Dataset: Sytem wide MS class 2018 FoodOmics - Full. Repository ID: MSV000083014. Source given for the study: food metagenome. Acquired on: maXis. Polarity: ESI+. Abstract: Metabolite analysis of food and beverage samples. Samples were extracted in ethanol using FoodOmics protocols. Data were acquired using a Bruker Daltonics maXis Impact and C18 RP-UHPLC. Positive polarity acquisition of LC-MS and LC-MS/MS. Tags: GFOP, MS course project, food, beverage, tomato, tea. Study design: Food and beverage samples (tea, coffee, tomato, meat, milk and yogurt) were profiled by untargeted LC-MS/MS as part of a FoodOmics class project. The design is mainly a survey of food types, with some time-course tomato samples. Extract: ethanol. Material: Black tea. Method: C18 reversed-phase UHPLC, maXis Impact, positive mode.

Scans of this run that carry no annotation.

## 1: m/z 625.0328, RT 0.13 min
393.969,0.021 455.986,0.020 475.993,0.027 477.989,0.044 540.006,0.108 558.016,0.039 622.029,1.000 623.031,0.175

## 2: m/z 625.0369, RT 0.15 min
475.993,0.025 477.989,0.043 540.005,0.109 558.016,0.037 622.029,1.000 623.031,0.181

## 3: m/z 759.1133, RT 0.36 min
121.065,0.259 138.091,0.134 540.009,0.040 622.029,1.000 623.030,0.138 624.023,0.038

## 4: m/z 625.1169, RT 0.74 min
393.969,0.026 455.986,0.026 475.992,0.027 477.988,0.049 540.005,0.122 558.016,0.044 622.029,1.000 623.032,0.213

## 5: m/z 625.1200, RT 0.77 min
393.970,0.026 455.988,0.024 475.994,0.030 477.989,0.049 540.006,0.131 558.015,0.046 622.029,1.000 623.031,0.218

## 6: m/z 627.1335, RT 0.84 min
139.040,0.053 153.017,0.028 163.042,0.026 413.978,0.026 478.001,0.039 540.010,0.037 541.003,0.040 542.009,0.096 623.037,0.105 624.033,1.000 625.040,0.111

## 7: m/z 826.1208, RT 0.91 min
146.059,0.024 188.070,0.254 189.074,0.039 205.096,0.095 622.028,1.000 623.033,0.130 624.033,0.022

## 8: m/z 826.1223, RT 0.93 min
146.058,0.057 188.070,0.257 189.074,0.096 205.098,0.134 540.009,0.026 622.030,1.000 623.033,0.150 624.039,0.023

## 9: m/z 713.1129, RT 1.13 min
153.016,0.082 189.055,0.054 543.092,0.054 622.028,0.070 713.114,1.000

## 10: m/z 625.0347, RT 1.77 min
393.971,0.021 455.987,0.023 475.994,0.024 477.989,0.044 540.006,0.115 558.017,0.039 622.029,1.000 623.032,0.172

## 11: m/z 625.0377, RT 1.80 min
393.971,0.024 455.986,0.022 475.993,0.027 477.989,0.048 540.006,0.115 558.017,0.043 622.029,1.000 623.032,0.179

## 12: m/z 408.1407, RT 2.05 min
110.071,0.027 135.032,0.040 136.042,0.024 138.070,0.045 144.036,0.115 146.032,0.025 149.084,0.051 153.042,0.095 166.044,0.218 175.050,0.124 194.077,0.085 195.056,0.067 195.086,0.145 196.051,0.062 201.072,0.103 204.062,0.173 210.076,0.049 217.069,0.440 218.074,0.031 223.065,0.145 232.072,0.940 233.036,0.027 233.070,0.025 234.067,0.047 235.081,0.115 237.028,0.044 241.076,1.000 242.075,0.048 243.073,0.026 250.084,0.027 251.042,0.041 269.053,0.096 273.049,0.113 287.064,0.142 320.106,0.324

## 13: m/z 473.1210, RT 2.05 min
84.959,0.522 102.971,0.115 163.038,0.054 195.090,0.118 279.041,0.190 297.051,0.888 298.049,0.090 315.061,1.000 316.065,0.142 317.058,0.070

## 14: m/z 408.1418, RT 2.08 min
113.035,0.032 122.042,0.025 127.035,0.037 135.031,0.033 138.065,0.059 144.036,0.122 149.081,0.057 151.096,0.024 153.041,0.130 166.044,0.247 175.050,0.133 187.044,0.026 194.080,0.152 195.058,0.059 195.086,0.132 196.047,0.077 196.091,0.034 201.072,0.082 204.062,0.201 210.075,0.088 214.057,0.023 217.069,0.472 223.065,0.140 232.071,0.884 232.291,0.027 233.034,0.027 233.073,0.042 235.080,0.100 241.076,1.000 242.077,0.034 251.043,0.055 255.036,0.035 269.054,0.094 273.051,0.080 287.066,0.090 320.107,0.231

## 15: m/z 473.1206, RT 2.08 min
84.960,0.443 102.970,0.117 120.982,0.046 163.036,0.067 195.088,0.098 279.038,0.252 295.039,0.043 297.052,0.713 298.057,0.057 315.061,1.000 316.062,0.185

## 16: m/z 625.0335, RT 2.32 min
393.971,0.023 455.986,0.021 475.993,0.025 477.989,0.041 540.005,0.117 558.016,0.039 622.029,1.000 623.031,0.169

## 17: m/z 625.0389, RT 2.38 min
393.970,0.024 455.987,0.021 475.993,0.025 477.989,0.042 540.006,0.106 558.016,0.037 622.029,1.000 623.032,0.170

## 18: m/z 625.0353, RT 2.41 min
393.970,0.026 475.993,0.027 477.989,0.045 540.006,0.117 558.017,0.039 622.029,1.000 623.032,0.175

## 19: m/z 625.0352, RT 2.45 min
393.970,0.031 413.976,0.021 455.988,0.026 475.994,0.032 477.989,0.052 540.006,0.125 558.017,0.048 622.029,1.000 623.031,0.172

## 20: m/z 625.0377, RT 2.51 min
393.970,0.023 475.994,0.030 477.989,0.042 540.006,0.109 558.016,0.039 622.029,1.000 623.032,0.174

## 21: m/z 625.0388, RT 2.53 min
393.970,0.022 455.987,0.024 475.993,0.026 477.989,0.043 540.005,0.115 558.016,0.040 622.029,1.000 623.031,0.167

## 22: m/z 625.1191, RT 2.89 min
393.970,0.033 413.976,0.020 415.973,0.020 455.987,0.029 475.993,0.033 477.989,0.053 540.005,0.133 558.015,0.048 622.029,1.000 623.032,0.208

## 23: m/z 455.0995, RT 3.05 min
123.047,0.068 139.037,1.000 140.039,0.078 147.042,0.056 160.990,0.050 197.013,0.054 209.011,0.064 215.023,0.047 227.023,0.179 231.015,0.060 239.024,0.055 241.001,0.052 245.036,0.050 304.026,0.052 317.035,0.093 319.066,0.091 321.019,0.051 329.034,0.098 343.049,0.055 347.043,0.269 348.055,0.074 365.053,0.256 366.065,0.045

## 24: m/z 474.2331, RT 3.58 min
123.043,0.049 123.115,0.093 139.037,1.000 140.041,0.099 151.038,0.090 159.063,0.097 167.034,0.210 216.122,0.236 260.116,0.073

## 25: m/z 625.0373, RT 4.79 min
393.970,0.023 455.987,0.021 475.992,0.024 477.989,0.044 540.006,0.112 558.017,0.039 622.029,1.000 623.031,0.177

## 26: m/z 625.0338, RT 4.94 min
393.970,0.023 475.994,0.028 477.989,0.043 540.006,0.120 558.015,0.041 622.029,1.000 623.032,0.172

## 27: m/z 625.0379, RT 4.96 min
393.969,0.021 455.986,0.023 475.994,0.026 477.989,0.046 540.006,0.117 558.016,0.042 622.029,1.000 623.032,0.173

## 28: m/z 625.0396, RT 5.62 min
393.970,0.022 475.993,0.024 477.989,0.045 540.005,0.113 558.017,0.041 622.029,1.000 623.031,0.177

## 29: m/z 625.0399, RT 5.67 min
393.970,0.026 455.989,0.021 475.994,0.027 477.989,0.047 540.006,0.126 558.015,0.041 622.029,1.000 623.031,0.179

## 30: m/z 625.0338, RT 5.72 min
393.970,0.027 413.977,0.020 455.987,0.022 475.993,0.031 477.989,0.042 540.006,0.117 558.016,0.042 622.029,1.000 623.031,0.177

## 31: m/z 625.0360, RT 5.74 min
393.971,0.025 475.993,0.026 477.988,0.043 540.005,0.122 558.015,0.040 622.029,1.000 623.032,0.171

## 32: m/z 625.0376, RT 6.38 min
393.970,0.024 455.988,0.021 475.994,0.027 477.989,0.047 540.006,0.118 558.016,0.043 622.029,1.000 623.032,0.172

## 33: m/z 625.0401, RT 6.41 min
393.969,0.022 475.993,0.026 477.988,0.045 540.007,0.114 558.017,0.039 622.029,1.000 623.032,0.176

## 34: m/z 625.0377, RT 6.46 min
393.970,0.029 455.986,0.026 475.993,0.031 477.988,0.050 540.005,0.125 558.017,0.044 622.029,1.000 623.031,0.181

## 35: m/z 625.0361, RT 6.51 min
393.970,0.027 455.987,0.024 475.993,0.030 477.989,0.048 540.006,0.123 558.017,0.046 622.029,1.000 623.032,0.182

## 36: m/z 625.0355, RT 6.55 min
393.970,0.027 455.988,0.020 475.992,0.026 477.988,0.044 540.006,0.107 558.016,0.037 622.028,1.000 623.032,0.169

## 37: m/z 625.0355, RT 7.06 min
393.970,0.025 455.987,0.022 475.992,0.028 477.989,0.050 540.006,0.122 558.016,0.043 622.029,1.000 623.031,0.173

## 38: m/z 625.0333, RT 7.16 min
393.970,0.026 455.987,0.022 475.995,0.026 477.989,0.047 540.006,0.115 558.017,0.043 622.029,1.000 623.032,0.171

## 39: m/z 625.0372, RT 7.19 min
393.970,0.026 455.988,0.021 475.993,0.027 477.989,0.050 540.006,0.120 558.016,0.043 622.029,1.000 623.032,0.172

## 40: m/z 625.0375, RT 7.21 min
393.971,0.024 475.992,0.025 477.989,0.043 540.006,0.105 558.017,0.038 622.028,1.000 623.032,0.171
